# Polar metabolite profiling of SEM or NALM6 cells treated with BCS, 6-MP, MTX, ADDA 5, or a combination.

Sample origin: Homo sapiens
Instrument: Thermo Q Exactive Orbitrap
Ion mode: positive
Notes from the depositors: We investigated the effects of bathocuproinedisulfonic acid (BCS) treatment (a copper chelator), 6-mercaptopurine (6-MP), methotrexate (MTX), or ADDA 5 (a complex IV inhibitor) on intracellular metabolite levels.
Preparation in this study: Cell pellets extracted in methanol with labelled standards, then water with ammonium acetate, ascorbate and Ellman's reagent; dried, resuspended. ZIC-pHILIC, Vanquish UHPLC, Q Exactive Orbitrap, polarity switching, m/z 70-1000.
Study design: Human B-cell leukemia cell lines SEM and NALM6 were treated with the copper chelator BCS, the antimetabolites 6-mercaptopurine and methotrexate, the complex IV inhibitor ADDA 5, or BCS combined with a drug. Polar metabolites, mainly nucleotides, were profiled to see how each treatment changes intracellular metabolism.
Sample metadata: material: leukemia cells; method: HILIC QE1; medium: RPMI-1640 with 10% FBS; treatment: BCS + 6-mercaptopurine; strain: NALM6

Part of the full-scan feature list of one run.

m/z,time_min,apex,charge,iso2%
617.821,11.23,6.5e4,-,-
337.135,11.23,5.0e4,-,-
337.030,11.23,4.4e4,-,-
188.128,11.23,4.2e4,-,-
537.191,11.23,4.1e4,-,-
124.091,11.26,3.8e5,-,-
386.080,11.26,2.1e5,-,-
332.974,11.26,1.8e5,-,-
181.990,11.26,6.6e4,-,-
178.071,11.26,5.9e4,-,-
166.086,11.26,3.5e4,-,-
142.086,11.26,3.4e4,-,-
85.039,11.29,3.3e5,-,-
709.933,11.29,3.1e5,-,-
176.103,11.29,3.0e5,-,-
709.790,11.29,2.7e5,-,-
710.220,11.29,1.6e5,-,-
384.077,11.29,1.4e5,-,-
267.118,11.29,1.3e5,-,-
410.373,11.29,1.1e5,-,-
206.083,11.29,9.6e4,-,-
428.384,11.29,9.5e4,-,-
97.028,11.29,7.7e4,-,-
439.224,11.29,7.6e4,-,-
143.081,11.29,7.0e4,-,-
124.096,11.29,7.0e4,-,-
415.008,11.29,6.9e4,-,-
706.224,11.29,6.8e4,-,-
522.251,11.29,6.8e4,-,-
525.280,11.29,6.6e4,-,-
112.095,11.29,6.2e4,-,-
85.076,11.29,6.1e4,-,-
229.199,11.29,6.0e4,-,-
172.141,11.29,5.9e4,-,-
205.086,11.29,5.7e4,-,-
367.005,11.29,5.3e4,-,-
454.118,11.29,5.2e4,-,-
96.044,11.29,5.2e4,-,-
312.126,11.29,5.2e4,-,-
188.175,11.29,5.1e4,-,-
118.065,11.29,4.8e4,-,-
260.185,11.29,4.6e4,-,-
449.103,11.29,4.4e4,-,-
212.055,11.29,4.2e4,-,-
163.111,11.29,4.2e4,-,-
445.382,11.29,4.1e4,-,-
680.478,11.29,4.1e4,-,-
268.129,11.29,4.1e4,-,-
165.029,11.29,3.6e4,-,-
613.125,11.31,1.4e5,-,-
190.118,11.31,1.4e5,-,-
359.058,11.31,8.5e4,-,-
88.112,11.31,6.2e4,-,-
495.108,11.31,4.3e4,-,-
408.062,11.31,4.1e4,-,-
389.032,11.31,4.0e4,-,-
128.107,11.31,3.7e4,-,-
313.117,11.31,3.6e4,-,-
164.034,11.31,3.4e4,-,-
208.060,11.31,3.4e4,-,-
621.318,11.34,1.2e5,-,-
710.506,11.34,1.1e5,-,-
827.753,11.34,7.7e4,-,-
100.082,11.34,7.1e4,-,-
503.230,11.34,6.5e4,-,-
89.071,11.34,5.7e4,-,-
393.290,11.34,5.6e4,-,-
116.107,11.34,5.3e4,-,-
91.050,11.34,4.9e4,-,-
168.029,11.34,4.4e4,-,-
115.039,11.34,4.4e4,-,-
462.361,11.34,4.4e4,-,-
197.103,11.34,4.3e4,-,-
368.165,11.34,4.3e4,-,-
421.335,11.34,4.2e4,-,-
84.055,11.34,3.9e4,-,-
279.101,11.34,3.6e4,-,-
320.061,11.37,2.7e5,-,-
506.959,11.37,2.6e5,-,-
444.031,11.37,2.2e5,-,-
467.114,11.37,7.6e4,-,-
141.029,11.37,6.9e4,-,-
323.015,11.37,5.9e4,-,-
528.939,11.37,5.2e4,-,-
538.894,11.37,4.7e4,-,-
152.056,11.37,4.6e4,-,-
406.059,11.37,4.4e4,-,-
227.066,11.37,4.2e4,-,-
123.091,11.37,3.9e4,-,-
398.092,11.37,3.8e4,-,-
396.998,11.37,3.7e4,-,-
502.002,11.39,7.2e5,1,-
314.963,11.39,4.3e5,-,-
579.921,11.39,7.8e4,-,-
72.081,11.39,5.7e4,-,-
302.246,11.39,4.5e4,-,-
405.008,11.39,4.5e4,-,-
524.954,11.39,4.1e4,-,-
621.694,11.39,4.0e4,-,-
330.336,11.39,3.9e4,-,-
226.159,11.39,3.6e4,-,-
292.982,11.42,9.3e5,1,-
176.994,11.42,7.8e5,-,-
710.077,11.42,3.7e5,-,-
828.089,11.42,2.9e5,-,-
547.971,11.42,2.7e5,1,-
506.942,11.42,2.3e5,-,-
827.920,11.42,2.0e5,2,-
621.442,11.42,1.7e5,-,-
828.757,11.42,1.0e5,-,-
436.222,11.42,9.5e4,-,-
712.504,11.42,8.6e4,-,-
115.123,11.42,7.2e4,-,-
354.227,11.42,6.4e4,-,-
330.937,11.42,5.9e4,-,-
336.946,11.42,5.9e4,-,-
523.971,11.42,5.8e4,-,-
385.048,11.42,4.5e4,-,-
396.076,11.42,4.1e4,-,-
156.149,11.42,4.1e4,-,-
147.080,11.42,3.5e4,-,-
227.175,11.42,3.0e4,-,-
195.135,11.45,7.9e4,-,-
202.108,11.45,6.7e4,-,-
125.093,11.45,5.1e4,-,-
709.934,11.48,2.8e5,-,-
100.063,11.50,7.5e5,-,-
363.066,11.50,5.5e5,1,-
139.123,11.50,5.5e5,-,-
85.039,11.50,2.7e5,-,-
828.256,11.50,2.4e5,-,-
72.068,11.50,2.3e5,-,-
621.192,11.50,1.4e5,-,-
263.123,11.50,1.1e5,-,-
828.589,11.50,9.0e4,-,-
214.118,11.50,6.5e4,-,-
73.076,11.50,3.2e4,-,-
258.110,11.50,3.2e4,-,-
313.142,11.50,2.8e4,-,-
362.082,11.53,3.5e5,-,-
412.389,11.53,8.4e4,-,-
417.969,11.53,7.8e4,-,-
606.083,11.53,7.4e4,-,-
205.060,11.53,5.0e4,-,-
239.012,11.53,4.6e4,-,-
179.045,11.53,3.8e4,-,-
445.382,11.53,3.8e4,-,-
170.096,11.53,3.0e4,-,-
125.084,11.56,6.5e5,1,-
124.049,11.56,1.3e5,-,-
384.966,11.56,6.7e4,-,-
406.097,11.56,3.8e4,-,-
88.021,11.56,3.6e4,-,-
171.040,11.56,3.5e4,-,-
374.362,11.56,3.1e4,-,-
254.120,11.56,3.0e4,-,-
124.083,11.58,4.1e5,-,-
461.103,11.58,1.9e5,-,-
709.647,11.58,6.8e4,-,-
712.217,11.58,6.0e4,-,-
479.113,11.58,3.8e4,-,-
137.045,11.58,3.2e4,-,-
536.135,11.58,3.2e4,-,-
136.075,11.58,2.8e4,-,-
100.039,11.58,2.8e4,-,-
322.992,11.61,6.2e5,1,-
208.045,11.61,2.1e5,-,-
361.039,11.61,1.8e5,-,-
341.003,11.61,1.7e5,-,-
362.985,11.61,1.6e5,-,-
406.058,11.61,7.2e4,-,-
501.096,11.61,5.6e4,-,-
344.060,11.61,5.0e4,-,-
363.085,11.61,4.8e4,-,-
178.071,11.61,4.5e4,-,-
400.970,11.61,4.3e4,-,-
497.124,11.61,3.6e4,-,-
365.031,11.64,9.4e5,1,5
383.021,11.64,1.5e5,-,-
378.066,11.64,1.2e5,-,-
124.096,11.64,8.7e4,-,-
367.005,11.64,4.0e4,-,-
256.092,11.64,3.8e4,-,-
507.108,11.64,3.0e4,-,-
153.023,11.67,5.8e5,1,7
100.076,11.67,2.9e4,-,-
387.013,11.69,2.1e5,-,-
505.958,11.69,6.2e4,-,-
270.148,11.69,6.1e4,-,-
248.040,11.69,5.6e4,-,-
505.974,11.69,4.5e4,-,-
367.096,11.69,4.0e4,-,-
680.479,11.69,3.8e4,-,-
96.044,11.69,3.3e4,-,-
421.335,11.69,3.3e4,-,-
186.039,11.69,3.0e4,-,-
568.031,11.69,3.0e4,-,-
483.991,11.72,4.5e5,1,-
243.965,11.72,1.0e5,-,-
209.055,11.72,6.0e4,-,-
184.006,11.72,3.9e4,-,-
337.030,11.72,3.7e4,-,-
194.084,11.72,3.7e4,-,-
227.102,11.72,3.6e4,-,-
334.076,11.72,3.5e4,-,-
221.076,11.72,3.4e4,-,-
190.107,11.72,3.2e4,-,-
434.092,11.72,2.8e4,-,-
284.069,11.75,2.4e5,1,-
255.043,11.75,1.2e5,-,-
241.027,11.75,1.1e5,-,-
181.990,11.75,6.5e4,-,-
168.011,11.75,6.2e4,-,-
227.048,11.75,6.1e4,-,-
113.034,11.75,3.1e4,-,-
320.001,11.78,4.5e4,-,-
440.943,11.78,4.3e4,-,-
284.991,11.78,4.0e4,-,-
157.080,11.78,3.5e4,-,-
124.097,11.80,4.5e4,-,-
164.081,11.80,3.6e4,-,-
125.084,11.83,5.5e5,-,-
124.092,11.83,3.7e5,1,-
124.050,11.83,1.3e5,-,-
445.177,11.83,4.6e4,-,-
168.033,11.83,3.7e4,-,-
292.150,11.83,3.3e4,-,-
263.087,11.86,8.9e5,1,-
344.048,11.86,3.1e5,1,-
380.042,11.86,2.8e5,1,10
633.160,11.86,1.5e5,-,-
402.087,11.86,1.5e5,-,-
407.043,11.86,1.4e5,-,-
403.061,11.86,1.2e5,-,-
189.159,11.86,9.6e4,-,-
288.082,11.86,8.9e4,-,-
289.066,11.86,6.9e4,-,-
360.055,11.86,6.6e4,-,-
351.150,11.86,6.3e4,-,-
640.044,11.86,6.3e4,-,-
159.040,11.86,6.1e4,-,-
124.097,11.86,5.6e4,-,-
245.076,11.86,5.5e4,-,-
188.175,11.86,5.4e4,-,-
520.104,11.86,5.1e4,-,-
350.056,11.86,4.6e4,-,-
149.063,11.86,4.1e4,-,-
89.071,11.86,3.8e4,-,-
392.081,11.86,3.7e4,-,-
463.070,11.86,3.7e4,-,-
285.155,11.86,3.4e4,-,-
208.060,11.86,3.1e4,-,-
161.082,11.86,3.1e4,-,-
142.086,11.86,3.0e4,-,-
425.043,11.88,5.3e4,-,-
168.029,11.88,3.5e4,-,-
493.093,11.94,3.4e4,-,-
485.052,11.94,2.9e4,-,-
480.098,11.97,8.4e4,-,-
369.249,11.97,6.1e4,-,-
712.218,11.97,4.4e4,-,-
123.100,11.97,2.8e4,-,-
424.101,11.99,1.2e5,-,-
830.753,11.99,4.2e4,-,-
333.093,12.05,5.4e4,-,-
99.079,12.08,7.5e5,-,-
85.039,12.08,2.3e5,-,-
828.755,12.08,4.0e4,-,-
419.113,12.08,3.0e4,-,-
125.084,12.10,4.4e5,-,-
124.083,12.10,3.3e5,-,-
213.015,12.10,4.6e4,-,-
390.958,12.13,3.4e5,1,-
116.070,12.13,2.9e5,-,-
412.940,12.13,1.8e5,-,-
133.097,12.13,1.8e5,-,-
292.982,12.13,1.7e5,-,-
176.994,12.13,1.6e5,-,-
124.124,12.13,8.8e4,-,-
124.050,12.13,8.6e4,-,-
334.076,12.13,8.1e4,-,-
162.961,12.13,6.1e4,-,-
115.086,12.13,6.0e4,-,-
124.096,12.13,5.1e4,-,-
97.028,12.13,5.1e4,-,-
200.932,12.13,4.1e4,-,-
406.059,12.13,4.0e4,-,-
434.922,12.13,3.9e4,-,-
407.985,12.13,3.8e4,-,-
267.083,12.13,3.6e4,-,-
158.986,12.13,3.1e4,-,-
117.066,12.13,3.0e4,-,-
161.092,12.16,3.6e4,-,-
123.091,12.16,2.8e4,-,-
274.971,12.19,4.9e4,-,-
111.091,12.21,2.6e5,-,-
621.317,12.21,4.4e4,-,-
453.954,12.21,3.5e4,-,-
403.118,12.21,3.3e4,-,-
119.085,12.27,1.1e5,-,-
345.045,12.30,1.3e5,-,-
124.124,12.30,7.8e4,-,-
438.099,12.30,4.8e4,-,-
125.093,12.30,4.5e4,-,-
139.988,12.30,3.5e4,-,-
363.055,12.32,7.3e5,1,-
385.037,12.32,4.7e5,1,-
408.113,12.32,2.1e5,1,-
380.082,12.32,2.1e5,1,-
401.011,12.32,1.4e5,-,-
386.071,12.32,5.9e4,-,-
317.050,12.32,4.9e4,-,-
302.246,12.32,3.6e4,-,-
194.045,12.32,3.1e4,-,-
194.092,12.32,2.9e4,-,-
523.997,12.40,3.2e5,1,-
124.050,12.40,9.5e4,-,-
356.082,12.40,3.4e4,-,-
407.019,12.40,3.2e4,-,-
425.930,12.40,2.8e4,-,-
563.977,12.43,2.9e4,-,-
99.079,12.49,6.5e5,-,-
125.084,12.49,5.8e5,-,-
347.072,12.49,1.6e5,-,-
119.085,12.49,1.2e5,-,-
126.093,12.49,9.4e4,-,-
152.056,12.49,6.4e4,-,-
545.980,12.49,4.5e4,-,-
369.054,12.49,4.4e4,-,-
513.119,12.49,2.9e4,-,-
72.044,12.49,2.9e4,-,-
161.128,12.51,5.6e4,-,-
205.060,12.51,3.0e4,-,-
381.026,12.54,1.4e5,-,-
439.043,12.54,8.0e4,-,-
497.096,12.54,3.4e4,-,-
618.942,12.54,3.2e4,-,-
74.096,12.57,7.9e5,-,-
366.066,12.57,1.2e5,-,-
230.113,12.57,8.8e4,-,-
371.022,12.57,6.9e4,-,-
144.102,12.57,5.2e4,-,-
112.095,12.57,3.4e4,-,-
377.118,12.57,3.1e4,-,-
548.228,12.65,4.2e4,-,-
507.259,12.65,3.3e4,-,-
99.079,12.71,5.8e5,-,-
136.062,12.71,3.9e5,-,-
185.105,12.71,2.8e4,-,-
139.123,12.73,5.1e5,-,-
136.062,12.82,3.6e5,-,-
125.084,12.82,3.6e5,-,-
85.076,12.82,3.0e4,-,-
74.096,12.84,7.3e5,-,-
119.085,12.84,7.3e4,-,-
709.933,12.84,5.5e4,-,-
709.790,12.84,4.5e4,-,-
710.220,12.87,4.5e4,-,-
710.077,12.90,3.2e4,-,-
125.090,12.93,8.7e5,-,-
714.641,12.93,5.1e4,3,-
857.367,12.95,3.9e4,-,-
714.809,12.98,8.1e4,-,-
779.700,12.98,5.6e4,-,-
779.426,12.98,4.5e4,-,-
857.568,12.98,3.0e4,-,-
99.079,13.04,6.2e5,-,-
124.082,13.04,2.1e5,-,-
85.039,13.04,1.4e5,-,-
124.096,13.04,4.6e4,-,-
714.724,13.06,5.5e4,-,-
779.608,13.06,5.1e4,-,-
128.953,13.06,4.4e4,-,-
197.103,13.09,3.1e4,-,-
100.063,13.12,2.6e5,-,-
153.077,13.12,1.4e5,-,-
114.066,13.12,1.2e5,-,-
119.085,13.12,1.1e5,-,-
150.018,13.12,3.2e4,-,-
122.060,13.12,3.0e4,-,-
202.108,13.12,3.0e4,-,-
124.082,13.17,2.0e5,-,-
166.071,13.20,9.6e5,-,-
125.084,13.20,2.7e5,-,-
304.066,13.20,2.3e5,1,-
176.994,13.20,1.9e5,-,-
216.086,13.20,1.7e5,-,-
310.008,13.20,1.6e5,-,-
231.097,13.20,1.5e5,-,-
347.072,13.20,1.4e5,-,-
292.982,13.20,1.4e5,-,-
276.071,13.20,1.4e5,-,-
156.990,13.20,1.2e5,-,-
249.108,13.20,1.0e5,-,-
169.977,13.20,9.9e4,-,-
203.066,13.20,8.4e4,-,-
212.055,13.20,7.9e4,-,-
157.060,13.20,7.8e4,-,-
258.060,13.20,7.7e4,-,-
104.107,13.20,7.4e4,-,-
